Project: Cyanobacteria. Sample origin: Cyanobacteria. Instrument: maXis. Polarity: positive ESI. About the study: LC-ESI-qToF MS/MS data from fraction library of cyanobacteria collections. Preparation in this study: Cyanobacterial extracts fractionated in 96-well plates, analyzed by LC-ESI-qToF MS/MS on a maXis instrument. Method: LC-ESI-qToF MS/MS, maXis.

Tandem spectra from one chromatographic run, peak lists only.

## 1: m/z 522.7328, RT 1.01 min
[226.955,100], [480.512,85], [520.586,92]

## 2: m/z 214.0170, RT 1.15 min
[89.981,18], [97.994,26], [106.999,18], [116.005,34], [122.884,11], [125.013,12], [135.051,19], [137.002,100], [138.000,22], [138.998,11], [146.006,83], [147.007,43], [176.009,38], [177.008,25]

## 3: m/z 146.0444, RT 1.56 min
[97.995,25], [98.990,20], [99.990,20], [104.005,21], [105.980,34], [107.000,100], [114.986,74], [115.986,19], [116.006,89], [117.997,19], [123.991,57], [124.988,22], [125.010,23], [134.917,29]

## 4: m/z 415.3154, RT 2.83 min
[148.984,9], [177.087,8], [185.115,43], [193.084,15], [219.099,41], [241.104,13], [251.120,15], [253.103,100], [254.108,10], [263.125,8], [297.151,8], [317.065,8], [321.149,8], [385.061,8]

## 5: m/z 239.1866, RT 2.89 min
[123.119,28], [133.103,23], [139.075,23], [162.972,100], [163.130,33], [164.022,32], [179.001,23], [179.103,23], [180.983,28], [218.954,35], [221.115,23], [221.151,26], [223.133,27], [237.148,60]

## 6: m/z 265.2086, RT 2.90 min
[48.907,6], [143.089,5], [181.054,6], [185.114,100], [186.117,11], [187.098,6], [193.085,10], [205.128,6], [212.114,6], [225.079,6], [231.151,7], [232.082,6], [249.146,9], [263.124,31]

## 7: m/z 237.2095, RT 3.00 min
[105.071,51], [121.099,43], [137.093,53], [163.076,66], [177.126,53], [179.106,100], [186.823,53], [191.032,40], [192.004,43], [193.081,40], [199.040,42], [203.111,47], [219.101,45], [235.132,57]

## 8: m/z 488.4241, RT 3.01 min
[137.098,44], [140.101,47], [247.113,46], [249.111,100], [263.086,50], [289.135,47], [307.058,47], [310.124,58], [329.803,54], [365.174,53], [400.141,50], [411.111,45], [413.263,59], [451.147,47]

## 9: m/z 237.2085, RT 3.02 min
[109.063,94], [133.100,92], [145.057,60], [175.154,67], [178.052,60], [179.076,61], [181.086,98], [192.095,69], [201.171,73], [203.092,62], [219.138,100], [221.114,63], [225.079,61], [235.127,84]

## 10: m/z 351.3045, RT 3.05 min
[109.100,25], [181.132,18], [189.096,18], [199.053,18], [217.120,16], [271.146,18], [285.123,35], [305.794,16], [311.133,21], [331.121,18], [331.159,30], [332.144,19], [333.154,16], [349.198,100]

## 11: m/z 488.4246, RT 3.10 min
[251.125,41], [263.118,19], [271.134,19], [315.222,20], [319.233,24], [323.177,25], [337.256,23], [361.081,20], [379.190,20], [385.067,20], [413.262,57], [469.232,22], [470.285,100], [485.276,22]

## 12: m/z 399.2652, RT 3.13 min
[121.074,46], [159.088,43], [184.030,48], [199.063,42], [209.080,48], [213.079,48], [213.146,45], [229.106,42], [308.238,43], [323.146,68], [360.072,51], [366.119,42], [369.103,45], [397.214,100]

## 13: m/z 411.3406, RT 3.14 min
[179.118,41], [215.104,57], [231.988,40], [272.118,42], [279.159,67], [297.182,40], [309.172,57], [363.152,41], [365.158,55], [365.199,66], [366.193,88], [376.220,59], [409.169,47], [409.217,100]

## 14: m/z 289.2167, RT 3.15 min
[130.071,50], [131.088,74], [147.079,97], [147.110,50], [151.074,55], [163.109,64], [191.108,51], [202.127,74], [209.094,65], [215.143,45], [229.120,100], [243.119,51], [273.191,75], [274.219,48]

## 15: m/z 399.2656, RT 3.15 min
[151.075,77], [214.144,50], [281.149,76], [295.114,68], [308.137,52], [313.130,50], [319.110,56], [322.895,58], [329.142,49], [348.177,57], [349.653,54], [380.213,50], [396.905,52], [397.209,100]

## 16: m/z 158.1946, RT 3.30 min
[60.017,26], [97.997,38], [102.091,67], [103.094,49], [106.995,30], [107.098,43], [115.966,36], [116.003,100], [116.114,45], [139.960,35], [140.042,34], [145.047,36], [146.004,38], [151.004,38]

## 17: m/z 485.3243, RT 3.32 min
[100.972,62], [121.102,60], [221.088,57], [232.102,58], [265.052,88], [273.097,61], [295.115,74], [304.158,57], [305.136,100], [306.141,77], [367.011,58], [375.182,58], [407.101,58], [424.198,57]

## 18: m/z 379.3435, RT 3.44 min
[149.094,5], [203.078,4], [209.135,4], [223.063,5], [305.136,10], [319.222,4], [334.965,4], [342.185,4], [375.212,7], [376.236,5], [376.739,4], [377.137,4], [377.189,5], [377.230,100]

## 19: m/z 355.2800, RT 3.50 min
[95.084,20], [121.100,29], [133.103,20], [135.079,31], [155.093,21], [243.172,20], [293.209,28], [303.228,20], [319.219,46], [321.345,23], [337.234,54], [339.221,21], [341.203,25], [353.226,100]

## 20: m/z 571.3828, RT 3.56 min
[172.931,37], [195.063,100], [213.072,56], [238.077,40], [277.140,42], [281.122,44], [285.150,37], [295.116,78], [373.166,45], [434.137,40], [449.392,42], [549.301,39], [569.269,88], [569.303,39]

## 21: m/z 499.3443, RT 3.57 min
[97.024,67], [187.077,68], [229.118,68], [251.133,69], [263.067,65], [268.168,65], [279.088,71], [295.110,85], [299.116,65], [309.131,100], [364.196,69], [387.241,68], [395.165,78], [457.259,65]

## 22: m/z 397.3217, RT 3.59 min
[112.998,20], [176.078,19], [264.062,20], [285.113,21], [286.314,21], [302.128,21], [312.181,20], [325.216,20], [326.168,20], [330.194,29], [349.675,23], [356.694,21], [395.197,20], [395.235,100]

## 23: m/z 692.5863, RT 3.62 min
[281.106,8], [333.193,9], [338.273,12], [350.245,9], [379.194,9], [379.236,8], [390.120,8], [404.660,10], [411.154,8], [478.286,100], [479.287,20], [650.215,10], [657.220,9], [676.762,9]

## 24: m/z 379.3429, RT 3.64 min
[121.104,10], [152.873,10], [193.079,10], [219.013,9], [257.194,9], [261.160,10], [262.142,11], [267.068,10], [276.071,10], [302.235,9], [312.065,9], [354.765,11], [361.009,11], [377.229,100]

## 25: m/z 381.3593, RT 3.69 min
[147.121,3], [165.020,3], [185.105,3], [199.113,3], [235.157,3], [243.101,3], [251.120,3], [339.159,3], [346.197,3], [351.187,3], [361.232,4], [379.153,4], [379.209,19], [379.245,100]

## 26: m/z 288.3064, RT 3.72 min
[105.069,24], [115.057,25], [117.069,100], [131.085,46], [131.103,29], [145.102,22], [173.134,42], [175.150,57], [201.143,23], [220.107,26], [229.124,29], [234.075,25], [238.125,24], [286.312,23]

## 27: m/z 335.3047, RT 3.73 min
[107.090,7], [134.109,6], [149.091,8], [155.103,6], [197.975,5], [211.148,10], [212.165,6], [256.177,8], [257.980,5], [303.234,6], [315.193,9], [317.212,8], [324.710,6], [333.203,100]

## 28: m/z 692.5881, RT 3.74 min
[135.083,3], [232.115,3], [237.107,9], [238.111,7], [338.269,3], [379.241,3], [381.264,5], [382.260,3], [391.398,2], [435.284,3], [478.288,100], [479.290,28], [480.292,8], [630.213,3]

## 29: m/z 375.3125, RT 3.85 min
[170.953,52], [199.144,52], [209.110,53], [241.183,55], [243.088,56], [251.127,58], [254.108,52], [291.094,55], [295.179,100], [307.231,52], [309.234,62], [337.150,59], [341.210,51], [360.284,60]

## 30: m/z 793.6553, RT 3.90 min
[207.138,8], [236.088,7], [312.209,8], [314.262,6], [319.173,7], [368.812,7], [377.225,11], [379.245,43], [437.194,100], [438.200,30], [477.805,7], [549.217,7], [639.151,8], [783.753,9]

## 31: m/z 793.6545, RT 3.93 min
[209.113,4], [265.029,4], [278.898,5], [377.232,6], [379.242,15], [380.247,7], [381.261,7], [425.076,5], [437.193,100], [438.195,30], [453.156,4], [496.290,4], [520.170,4], [621.224,4]

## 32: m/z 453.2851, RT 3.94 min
[165.168,65], [197.066,87], [303.266,66], [314.145,67], [317.969,65], [342.048,73], [357.137,64], [377.073,67], [377.228,71], [397.175,69], [413.226,65], [451.111,66], [451.269,71], [453.281,100]

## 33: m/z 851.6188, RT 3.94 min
[226.960,6], [263.157,6], [424.272,7], [435.148,6], [437.192,100], [437.296,6], [438.200,27], [439.199,20], [485.209,6], [500.171,6], [521.191,6], [537.538,6], [553.379,7], [828.839,8]

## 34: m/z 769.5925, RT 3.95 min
[218.110,6], [355.186,9], [356.179,8], [377.231,6], [379.240,10], [424.075,6], [424.231,7], [437.193,100], [438.193,36], [439.201,12], [441.233,10], [478.279,6], [563.828,6], [689.710,7]

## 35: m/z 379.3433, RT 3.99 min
[125.064,4], [178.786,5], [220.940,5], [259.866,5], [261.173,5], [273.127,5], [276.111,5], [303.152,6], [304.217,5], [322.688,5], [336.187,5], [345.165,4], [350.189,5], [377.231,100]

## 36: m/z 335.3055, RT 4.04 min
[177.951,14], [179.963,24], [214.916,38], [255.175,25], [257.098,15], [257.976,30], [265.201,14], [269.130,15], [281.146,16], [287.180,15], [294.243,17], [296.198,15], [315.155,20], [333.202,100]

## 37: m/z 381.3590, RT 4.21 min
[85.033,8], [107.088,9], [112.074,9], [185.113,10], [282.137,9], [299.192,10], [311.791,11], [314.124,9], [327.146,9], [328.233,9], [362.178,9], [366.234,11], [379.191,16], [379.244,100]

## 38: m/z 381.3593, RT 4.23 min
[126.168,4], [163.146,4], [205.084,5], [229.097,4], [234.142,5], [248.130,5], [248.952,4], [300.784,5], [311.299,5], [320.109,5], [324.724,5], [356.145,5], [379.182,6], [379.244,100]

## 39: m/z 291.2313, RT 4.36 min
[131.086,59], [177.100,67], [185.130,48], [217.036,49], [229.124,49], [244.126,50], [249.037,50], [250.943,55], [259.106,61], [261.134,53], [273.184,52], [289.128,53], [289.177,100], [289.234,66]

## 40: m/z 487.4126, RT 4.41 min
[119.055,42], [144.076,44], [155.971,46], [265.156,45], [301.074,58], [318.136,45], [318.683,54], [322.245,55], [338.705,47], [365.108,45], [377.325,49], [410.674,49], [445.213,50], [485.277,100]

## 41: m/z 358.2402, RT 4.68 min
[122.070,69], [137.056,40], [186.032,100], [196.112,30], [220.934,23], [244.078,36], [257.169,23], [260.073,30], [328.141,31], [328.252,26], [330.136,31], [344.150,25], [348.188,33], [355.282,26]

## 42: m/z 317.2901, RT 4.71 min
[121.067,16], [155.108,16], [161.131,19], [162.969,34], [180.985,19], [227.789,16], [240.985,21], [245.044,18], [253.164,19], [258.953,16], [299.197,100], [300.203,16], [315.192,54], [315.227,61]

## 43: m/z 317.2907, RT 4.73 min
[133.065,14], [145.105,15], [153.058,14], [161.134,18], [180.990,14], [193.070,15], [240.988,25], [248.049,14], [258.959,21], [277.071,14], [299.197,100], [300.201,14], [315.193,54], [315.227,51]

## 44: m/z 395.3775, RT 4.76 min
[135.079,10], [140.143,11], [173.033,10], [211.879,10], [293.199,9], [302.038,10], [317.209,61], [318.214,31], [329.190,10], [334.141,15], [361.176,10], [364.690,9], [371.964,12], [393.261,100]

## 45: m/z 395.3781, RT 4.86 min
[109.105,21], [160.078,22], [164.966,18], [243.064,18], [274.925,19], [279.118,28], [299.199,20], [317.208,100], [318.210,19], [319.092,18], [351.169,20], [393.158,23], [393.214,31], [393.261,71]

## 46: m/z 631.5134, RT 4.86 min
[314.153,71], [317.225,62], [353.140,66], [364.868,61], [376.900,61], [433.214,65], [434.220,65], [435.171,100], [454.960,70], [459.807,68], [489.083,69], [513.507,65], [522.278,62], [611.272,69]

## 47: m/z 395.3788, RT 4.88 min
[140.136,18], [176.101,18], [197.077,19], [227.141,25], [277.196,19], [285.147,19], [288.195,23], [297.206,19], [317.206,74], [318.211,28], [341.332,18], [378.230,19], [393.215,29], [393.260,100]

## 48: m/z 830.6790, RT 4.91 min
[185.090,75], [205.087,75], [324.911,95], [339.229,92], [395.283,76], [437.199,80], [501.312,81], [628.849,88], [666.880,76], [699.362,100], [706.428,80], [708.363,80], [718.639,97], [778.420,80]

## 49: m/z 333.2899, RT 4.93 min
[149.028,30], [161.954,30], [163.973,36], [173.096,29], [202.078,33], [242.081,30], [245.100,31], [258.277,36], [284.096,31], [290.901,30], [294.260,33], [315.165,33], [331.188,100], [331.258,30]

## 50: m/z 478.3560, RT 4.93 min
[163.042,100], [174.003,48], [174.988,53], [225.219,51], [264.295,51], [326.056,69], [369.198,51], [376.259,61], [395.293,56], [412.972,48], [439.355,52], [455.134,48], [463.303,48], [468.177,62]

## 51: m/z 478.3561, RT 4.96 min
[163.024,64], [163.042,58], [184.041,61], [223.101,65], [299.261,100], [317.269,94], [322.030,62], [378.160,67], [389.413,60], [410.174,58], [421.250,60], [425.728,60], [458.404,60], [476.340,58]

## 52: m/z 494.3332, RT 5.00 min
[135.081,52], [178.924,52], [235.065,54], [235.093,58], [263.164,54], [295.996,51], [299.258,100], [300.267,74], [323.110,67], [383.191,51], [387.676,52], [420.482,65], [435.755,51], [471.723,64]

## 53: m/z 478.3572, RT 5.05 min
[478.234,100]

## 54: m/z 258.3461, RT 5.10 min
[97.099,20], [141.073,29], [170.132,22], [179.958,21], [182.901,21], [189.164,23], [193.004,22], [207.177,44], [211.019,24], [218.972,26], [254.946,21], [255.054,21], [256.263,100], [256.305,25]

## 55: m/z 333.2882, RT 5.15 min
[172.176,41], [206.128,100], [207.098,58], [219.102,63], [234.897,36], [258.279,66], [264.136,36], [292.073,37], [295.134,36], [298.078,39], [299.144,37], [317.203,46], [326.854,36], [331.190,66]

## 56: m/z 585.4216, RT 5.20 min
[195.124,100], [218.081,90], [289.169,74], [335.184,66], [351.691,72], [355.128,71], [438.221,93], [447.858,72], [459.828,69], [469.077,71], [486.227,88], [488.848,68], [499.136,69], [516.424,82]

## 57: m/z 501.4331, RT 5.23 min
[167.027,77], [218.074,82], [226.891,80], [268.193,82], [294.147,89], [315.147,82], [326.167,87], [355.342,87], [372.205,84], [419.197,82], [443.229,82], [470.025,82], [498.798,87], [499.292,100]

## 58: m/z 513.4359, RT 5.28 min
[56.032,52], [177.116,46], [180.969,48], [256.012,55], [279.088,54], [286.071,47], [286.189,100], [293.182,47], [348.010,52], [391.099,48], [442.832,45], [478.283,48], [496.343,60], [497.346,93]

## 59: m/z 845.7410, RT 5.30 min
[133.982,100], [262.922,69], [281.079,82], [322.084,80], [387.244,71], [403.176,75], [421.192,71], [445.889,80], [484.819,71], [554.939,73], [573.389,76], [685.386,75], [709.853,80], [776.882,91]

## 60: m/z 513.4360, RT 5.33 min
[250.156,21], [265.143,16], [269.172,26], [286.185,33], [303.676,15], [335.719,16], [388.400,15], [392.690,18], [478.319,16], [478.784,23], [482.319,39], [496.338,100], [497.346,24], [511.311,16]

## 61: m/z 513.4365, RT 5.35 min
[166.000,26], [179.966,27], [268.174,28], [286.223,27], [291.155,27], [363.876,26], [408.700,28], [450.193,36], [463.067,32], [466.177,31], [483.327,34], [496.342,100], [497.344,53], [497.896,31]

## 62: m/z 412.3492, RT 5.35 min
[248.137,53], [267.214,39], [285.947,48], [305.318,46], [325.097,49], [333.183,40], [357.167,43], [372.370,47], [391.182,42], [395.199,47], [405.701,42], [409.735,57], [410.231,100], [410.728,44]

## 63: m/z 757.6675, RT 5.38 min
[175.149,64], [283.164,62], [335.031,63], [377.193,64], [435.181,59], [437.222,64], [510.243,63], [513.845,63], [621.810,82], [630.752,60], [636.377,60], [679.149,60], [680.026,59], [753.519,100]

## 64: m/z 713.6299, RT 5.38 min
[185.008,65], [226.952,100], [253.113,56], [327.185,65], [370.836,52], [405.172,59], [455.235,51], [464.155,50], [539.917,61], [564.712,58], [597.755,64], [599.815,70], [618.208,68], [620.922,52]

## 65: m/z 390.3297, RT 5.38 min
[133.083,46], [163.045,43], [167.032,45], [184.106,41], [253.079,47], [302.148,44], [311.197,42], [314.004,44], [323.052,47], [334.696,48], [347.168,51], [349.180,42], [387.215,42], [387.723,100]

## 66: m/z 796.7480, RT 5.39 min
[204.162,73], [233.190,98], [234.187,81], [291.984,100], [328.204,90], [344.951,85], [374.231,74], [417.212,79], [432.790,69], [454.175,68], [504.399,74], [583.241,69], [660.411,74], [780.530,95]

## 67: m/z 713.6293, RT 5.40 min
[101.002,75], [158.962,77], [191.104,82], [219.093,72], [226.949,74], [234.200,82], [306.129,100], [373.900,72], [406.259,70], [446.890,77], [506.851,74], [598.072,82], [703.227,82], [709.467,70]

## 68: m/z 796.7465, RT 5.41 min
[137.070,77], [226.964,82], [233.907,74], [256.962,70], [319.237,88], [324.062,82], [365.267,79], [411.045,77], [431.177,91], [443.267,79], [529.377,72], [546.251,86], [590.878,86], [604.077,100]

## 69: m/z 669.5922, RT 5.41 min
[151.075,93], [154.911,98], [158.961,76], [284.962,97], [401.253,98], [403.261,78], [463.256,78], [516.840,78], [532.187,79], [576.734,79], [591.323,78], [602.845,100], [655.375,78], [661.245,86]

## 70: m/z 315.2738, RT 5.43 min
[101.002,49], [169.197,55], [187.115,52], [203.248,52], [214.916,56], [218.004,51], [229.902,55], [231.134,95], [243.237,52], [253.123,54], [286.169,66], [311.138,57], [313.172,100], [313.208,69]

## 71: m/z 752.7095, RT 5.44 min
[143.084,81], [194.203,88], [213.169,87], [220.116,100], [311.025,81], [357.002,96], [363.141,98], [439.126,81], [448.207,94], [472.172,81], [556.779,88], [608.781,92], [628.122,90], [663.898,83]

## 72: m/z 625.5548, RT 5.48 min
[137.061,64], [155.067,64], [186.079,80], [198.000,56], [199.099,67], [201.162,60], [214.108,56], [215.087,100], [243.121,85], [347.168,60], [447.272,59], [545.033,59], [605.418,70], [609.674,85]

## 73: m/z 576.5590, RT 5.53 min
[133.086,34], [165.085,35], [171.060,23], [177.111,36], [230.114,23], [233.190,48], [263.144,22], [279.171,27], [303.138,22], [425.158,23], [474.687,22], [509.282,22], [539.436,30], [559.380,100]

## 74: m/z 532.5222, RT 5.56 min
[96.090,24], [124.029,26], [165.091,23], [218.104,22], [233.190,24], [277.217,28], [302.176,23], [341.218,26], [361.232,22], [403.236,25], [466.246,39], [510.500,24], [515.353,100], [529.319,27]

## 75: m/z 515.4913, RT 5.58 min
[121.065,17], [133.086,45], [175.099,18], [177.112,100], [209.118,27], [221.141,18], [265.167,17], [277.214,57], [278.217,21], [321.243,29], [359.206,34], [403.235,100], [404.238,25], [513.298,31]

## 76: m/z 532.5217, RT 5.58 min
[133.083,21], [165.094,23], [177.110,23], [199.094,24], [214.115,22], [221.132,21], [253.158,25], [303.145,22], [321.247,21], [403.229,78], [440.490,23], [487.256,23], [490.166,23], [515.355,100]

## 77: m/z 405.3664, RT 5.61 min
[164.101,64], [166.080,79], [174.145,82], [191.140,66], [197.002,72], [212.032,61], [252.946,66], [274.094,93], [278.231,79], [334.263,74], [379.306,77], [385.305,100], [387.260,74], [403.061,75]

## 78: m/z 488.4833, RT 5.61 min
[147.082,100], [209.113,53], [209.139,44], [233.187,68], [281.109,41], [361.179,47], [381.192,60], [383.148,50], [400.198,44], [403.452,44], [413.262,55], [471.332,47], [472.339,94], [473.341,44]

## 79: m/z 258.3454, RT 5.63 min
[105.070,57], [125.129,51], [133.104,84], [136.121,51], [141.175,72], [141.953,50], [166.162,57], [169.116,64], [181.127,68], [189.162,100], [207.171,50], [208.176,54], [228.116,74], [240.076,58]

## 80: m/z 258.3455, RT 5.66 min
[97.101,53], [105.067,57], [139.003,60], [147.113,100], [165.160,60], [172.928,51], [178.941,55], [189.165,65], [197.972,61], [215.196,60], [215.999,68], [254.781,73], [256.264,61], [256.301,87]

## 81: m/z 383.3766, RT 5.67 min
[133.084,17], [140.155,12], [164.889,11], [165.090,13], [179.031,9], [183.100,13], [196.118,9], [209.115,9], [240.125,9], [271.154,100], [272.158,17], [277.218,9], [307.188,9], [342.023,9]

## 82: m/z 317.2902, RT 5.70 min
[106.081,34], [155.118,33], [162.984,40], [189.110,31], [189.833,37], [193.101,34], [225.142,32], [225.219,53], [237.172,34], [239.790,35], [253.079,34], [301.022,35], [315.192,87], [315.226,100]

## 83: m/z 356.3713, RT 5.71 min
[59.035,7], [121.064,13], [122.070,9], [133.083,7], [135.120,10], [159.015,10], [164.149,8], [165.089,26], [167.097,9], [227.127,100], [228.128,15], [279.190,8], [291.267,7], [321.203,9]

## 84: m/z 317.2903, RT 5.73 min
[91.877,25], [192.032,24], [230.288,28], [239.146,25], [251.114,24], [261.160,24], [298.848,24], [299.261,26], [301.207,36], [301.267,29], [301.965,30], [314.805,30], [315.193,53], [315.223,100]

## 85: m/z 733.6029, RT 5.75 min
[127.113,21], [289.174,100], [290.192,20], [291.186,25], [307.186,69], [317.210,23], [351.176,28], [361.235,30], [362.234,24], [549.269,20], [624.761,22], [677.305,26], [687.936,21], [730.432,36]

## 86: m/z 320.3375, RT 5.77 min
[157.908,38], [205.198,45], [240.988,56], [242.287,49], [245.084,37], [265.143,64], [266.057,38], [266.143,37], [276.963,36], [277.213,41], [279.055,44], [301.216,88], [310.068,42], [318.214,100]

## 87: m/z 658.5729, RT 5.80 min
[229.169,60], [259.138,50], [274.896,56], [317.207,53], [320.264,60], [321.267,56], [322.928,59], [361.229,63], [382.860,50], [497.213,57], [588.384,100], [615.259,50], [616.414,59], [635.846,51]

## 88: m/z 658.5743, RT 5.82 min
[283.091,55], [302.134,94], [321.945,55], [361.233,62], [362.243,75], [394.364,70], [412.180,57], [459.287,56], [491.295,60], [577.338,58], [588.395,91], [597.391,97], [616.412,100], [656.388,64]

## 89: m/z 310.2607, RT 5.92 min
[126.969,66], [127.005,57], [146.106,74], [150.016,61], [160.993,61], [169.961,61], [207.030,55], [207.998,63], [230.886,65], [251.155,65], [272.877,100], [273.107,74], [277.210,57], [285.036,63]

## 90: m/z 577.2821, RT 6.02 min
[125.004,35], [149.022,100], [323.224,37], [325.159,30], [362.936,37], [373.159,29], [385.100,34], [511.107,30], [531.280,43], [558.265,34], [575.140,28], [575.246,30], [575.265,38], [577.286,40]

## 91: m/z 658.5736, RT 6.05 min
[166.085,40], [253.136,49], [302.133,100], [361.066,40], [361.234,82], [509.251,58], [545.791,46], [554.284,69], [554.936,46], [582.278,63], [621.468,42], [655.333,43], [655.364,41], [656.386,90]
